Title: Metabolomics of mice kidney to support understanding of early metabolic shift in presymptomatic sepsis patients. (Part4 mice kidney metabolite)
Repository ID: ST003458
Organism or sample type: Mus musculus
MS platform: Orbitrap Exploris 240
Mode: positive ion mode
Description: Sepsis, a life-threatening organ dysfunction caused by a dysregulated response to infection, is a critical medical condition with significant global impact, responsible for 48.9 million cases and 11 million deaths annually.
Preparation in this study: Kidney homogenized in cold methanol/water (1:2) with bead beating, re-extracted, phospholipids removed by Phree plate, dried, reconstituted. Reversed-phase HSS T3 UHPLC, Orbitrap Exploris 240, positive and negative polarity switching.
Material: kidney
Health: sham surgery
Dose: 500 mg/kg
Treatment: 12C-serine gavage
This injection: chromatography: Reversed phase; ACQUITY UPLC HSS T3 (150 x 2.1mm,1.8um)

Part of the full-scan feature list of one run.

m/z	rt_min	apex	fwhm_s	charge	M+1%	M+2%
72.081	6.32	1.7e6	3	-	-	-
308.161	6.32	1.7e6	3	-	-	-
735.862	6.32	1.4e6	3	2	71	-
330.143	6.32	6.6e5	3	-	-	-
409.208	6.32	6.3e5	3	-	-	-
832.439	6.32	6.1e5	3	3	125	-
554.646	6.32	6.1e5	3	-	-	-
269.126	6.32	5.2e5	3	-	-	-
132.102	6.32	5.0e5	3	-	-	-
213.160	6.32	4.9e5	3	-	-	-
324.190	6.32	4.3e5	3	-	-	-
723.379	6.32	4.0e5	3	-	-	-
185.165	6.32	4.0e5	3	-	-	-
289.116	6.32	3.9e5	3	-	-	-
575.989	6.32	3.0e5	3	-	-	-
624.831	6.32	2.7e5	3	-	-	-
601.854	6.33	2.0e6	3	2	65	-
267.134	6.33	1.9e6	3	-	-	-
380.218	6.33	1.5e6	3	-	-	-
295.165	6.33	1.2e6	3	-	-	-
509.278	6.33	1.2e6	3	2	63	-
750.883	6.33	1.1e6	3	2	85	-
500.356	6.33	9.9e5	3	-	-	-
642.316	6.33	9.6e5	3	2	64	-
239.137	6.33	7.9e5	3	-	-	-
359.266	6.33	7.3e5	3	-	-	-
602.658	6.33	6.8e5	3	3	120	-
673.039	6.33	6.7e5	3	3	112	-
379.712	6.33	6.1e5	3	-	-	-
460.313	6.33	6.0e5	3	-	-	-
866.689	6.33	4.0e5	3	-	-	-
199.144	6.33	2.7e5	3	-	-	-
662.375	6.33	2.5e5	5	2	94	-
577.314	6.33	2.4e5	3	-	-	-
250.681	6.33	2.3e5	5	-	-	-
114.091	6.34	1.6e6	3	-	-	-
898.632	6.34	1.6e6	3	-	-	-
898.833	6.34	1.4e6	2	-	-	-
899.033	6.34	1.2e6	3	-	-	-
658.856	6.34	1.2e6	3	2	95	-
898.432	6.34	1.1e6	3	-	-	-
259.105	6.34	1.1e6	3	-	-	-
120.081	6.34	9.8e5	3	-	-	-
593.780	6.34	9.2e5	3	2	58	-
878.139	6.34	6.9e5	3	3	122	-
387.272	6.34	5.6e5	3	-	-	-
899.233	6.34	5.6e5	3	-	-	-
654.856	6.34	5.3e5	3	2	71	-
671.384	6.34	5.0e5	3	-	-	-
898.231	6.34	5.0e5	2	-	-	-
353.722	6.34	4.8e5	3	-	-	-
421.209	6.34	4.7e5	3	-	-	-
390.177	6.34	4.3e5	2	-	-	-
300.192	6.34	3.4e5	5	-	-	-
924.445	6.34	2.5e5	3	-	-	-
526.791	6.34	2.3e5	3	-	-	-
450.749	6.35	1.9e6	3	-	-	-
659.107	6.35	1.6e6	3	2	56	-
458.309	6.35	1.4e6	3	-	-	-
480.769	6.35	8.8e5	3	-	-	-
678.339	6.35	7.9e5	3	-	-	-
633.678	6.35	6.9e5	3	3	84	-
378.203	6.35	5.6e5	3	-	-	-
694.905	6.35	5.2e5	3	2	74	-
653.738	6.35	5.2e5	2	-	-	-
459.941	6.35	4.3e5	3	3	79	-
436.906	6.35	4.3e5	3	-	-	-
557.952	6.35	4.1e5	3	3	99	-
461.281	6.35	3.5e5	3	-	-	-
183.102	6.35	2.8e5	7	-	-	-
172.133	6.35	2.8e5	4	-	-	-
531.316	6.35	2.8e5	3	-	-	-
418.265	6.35	2.6e5	3	-	-	-
327.201	6.37	1.7e6	3	-	-	-
726.895	6.37	1.6e6	3	2	83	-
627.839	6.37	1.3e6	3	-	-	-
467.734	6.37	1.2e6	3	2	39	-
598.393	6.37	1.2e6	3	-	-	-
573.814	6.37	1.1e6	3	2	64	-
821.445	6.37	1.1e6	3	2	75	-
521.264	6.37	9.8e5	3	3	68	-
441.264	6.37	7.7e5	3	2	42	-
299.700	6.37	7.3e5	3	2	51	-
781.392	6.37	7.2e5	3	2	59	-
547.966	6.37	6.5e5	3	3	108	-
912.484	6.37	6.1e5	3	-	-	-
684.369	6.37	5.2e5	3	-	-	-
820.801	6.37	5.0e5	3	-	-	-
503.325	6.37	5.0e5	3	-	-	-
364.701	6.37	4.7e5	3	-	-	-
561.958	6.37	4.6e5	3	3	92	-
115.095	6.37	4.1e5	3	-	-	-
684.117	6.37	4.0e5	3	2	131	-
508.790	6.37	3.8e5	3	-	-	-
696.375	6.37	3.0e5	4	3	110	-
737.884	6.37	2.7e5	5	2	68	-
684.336	6.37	2.5e5	2	-	-	-
187.108	6.37	2.3e5	3	-	-	-
627.590	6.38	1.4e6	3	2	44	-
492.288	6.38	1.2e6	3	-	-	-
654.786	6.38	1.1e6	3	2	72	-
319.140	6.38	1.1e6	3	-	-	-
570.859	6.38	1.0e6	3	2	67	-
565.304	6.38	9.7e5	3	3	94	-
595.006	6.38	7.8e5	3	3	83	-
855.218	6.38	7.4e5	3	-	-	-
855.419	6.38	7.1e5	2	-	-	-
287.137	6.38	6.8e5	2	-	-	-
855.617	6.38	6.1e5	3	-	-	-
855.018	6.38	5.9e5	2	-	-	-
522.291	6.38	5.3e5	3	3	84	-
395.727	6.38	5.2e5	4	2	40	-
376.237	6.38	5.1e5	3	-	-	-
443.262	6.38	4.7e5	3	-	-	-
261.127	6.38	4.3e5	3	-	-	-
569.988	6.38	3.9e5	3	-	-	-
373.245	6.38	3.3e5	5	-	-	-
806.914	6.38	3.3e5	3	-	-	-
579.818	6.38	2.8e5	3	-	-	-
485.780	6.38	2.5e5	3	-	-	-
790.448	6.38	2.3e5	4	-	-	-
535.294	6.38	2.0e5	3	-	-	-
102.091	6.38	2.0e5	5	-	-	-
333.156	6.39	1.0e6	3	-	-	-
272.186	6.39	1.0e6	3	-	-	-
507.267	6.39	9.6e5	3	-	-	-
329.150	6.39	9.4e5	3	-	-	-
780.061	6.39	5.5e5	3	3	79	-
466.265	6.39	5.0e5	2	-	-	-
253.164	6.39	3.7e5	4	-	-	-
380.908	6.39	3.7e5	3	-	-	-
659.386	6.39	3.0e5	3	-	-	-
717.348	6.39	2.6e5	3	-	-	-
393.745	6.40	1.4e6	3	2	47	-
366.202	6.40	9.7e5	3	-	-	-
513.825	6.40	7.4e5	3	-	-	-
475.988	6.40	7.3e5	3	2	75	-
476.238	6.40	7.2e5	3	-	-	-
484.723	6.40	6.6e5	3	2	51	-
318.203	6.40	3.9e5	3	-	-	-
827.241	6.40	3.9e5	3	-	-	-
950.970	6.40	3.3e5	3	2	88	-
827.075	6.40	3.1e5	3	3	121	-
403.219	6.40	2.9e5	3	-	-	-
827.573	6.40	2.8e5	3	-	-	-
736.713	6.40	2.7e5	3	3	116	-
332.218	6.40	2.7e5	7	-	-	-
641.642	6.40	2.7e5	3	-	-	-
652.373	6.40	2.2e5	2	-	-	-
120.081	6.41	2.0e6	3	-	-	-
621.288	6.41	1.4e6	3	-	-	-
276.134	6.41	8.2e5	3	-	-	-
687.335	6.41	6.3e5	3	-	-	-
675.026	6.41	5.5e5	3	3	112	-
627.319	6.41	4.8e5	2	-	-	-
628.774	6.41	4.7e5	3	-	-	-
610.971	6.41	4.2e5	3	-	-	-
410.738	6.41	3.8e5	3	-	-	-
295.129	6.41	2.8e5	3	-	-	-
421.281	6.41	2.8e5	5	-	-	-
379.222	6.41	2.8e5	3	-	-	-
652.173	6.41	2.2e5	3	-	-	-
306.145	6.42	1.4e6	3	-	-	-
594.317	6.42	5.6e5	3	-	-	-
485.810	6.42	5.3e5	2	-	-	-
213.160	6.42	4.8e5	5	-	-	-
695.191	6.42	3.3e5	3	-	-	-
490.285	6.42	2.4e5	7	-	-	-
611.304	6.42	2.2e5	5	-	-	-
336.192	6.42	2.2e5	3	-	-	-
544.789	6.43	1.6e6	3	2	54	-
402.233	6.43	9.4e5	3	-	-	-
464.287	6.43	7.2e5	3	-	-	-
324.189	6.43	6.6e5	5	-	-	-
429.258	6.43	4.8e5	3	-	-	-
407.229	6.43	4.7e5	3	-	-	-
579.293	6.43	4.5e5	3	-	-	-
650.858	6.43	3.9e5	3	1	45	-
497.738	6.43	3.5e5	3	-	-	-
537.318	6.43	3.1e5	4	3	61	-
526.270	6.43	2.8e5	3	-	-	-
731.403	6.43	2.7e5	3	-	-	-
742.379	6.43	2.6e5	6	-	-	-
540.962	6.43	2.3e5	3	-	-	-
524.598	6.43	2.3e5	3	3	82	-
620.647	6.43	2.1e5	3	-	-	-
736.075	6.44	1.7e6	3	3	113	-
701.912	6.44	1.1e6	3	2	70	-
638.987	6.44	1.1e6	3	3	114	-
474.329	6.44	9.9e5	3	-	-	-
105.033	6.44	9.3e5	2	-	-	-
552.559	6.44	8.9e5	3	-	-	-
180.065	6.44	8.8e5	3	-	-	-
504.510	6.44	8.2e5	3	-	-	-
552.308	6.44	7.6e5	3	2	72	-
691.864	6.44	6.9e5	3	-	-	-
559.314	6.44	6.6e5	3	3	85	-
653.866	6.44	6.4e5	3	2	65	-
525.636	6.44	6.0e5	3	3	105	-
529.335	6.44	5.9e5	3	-	-	-
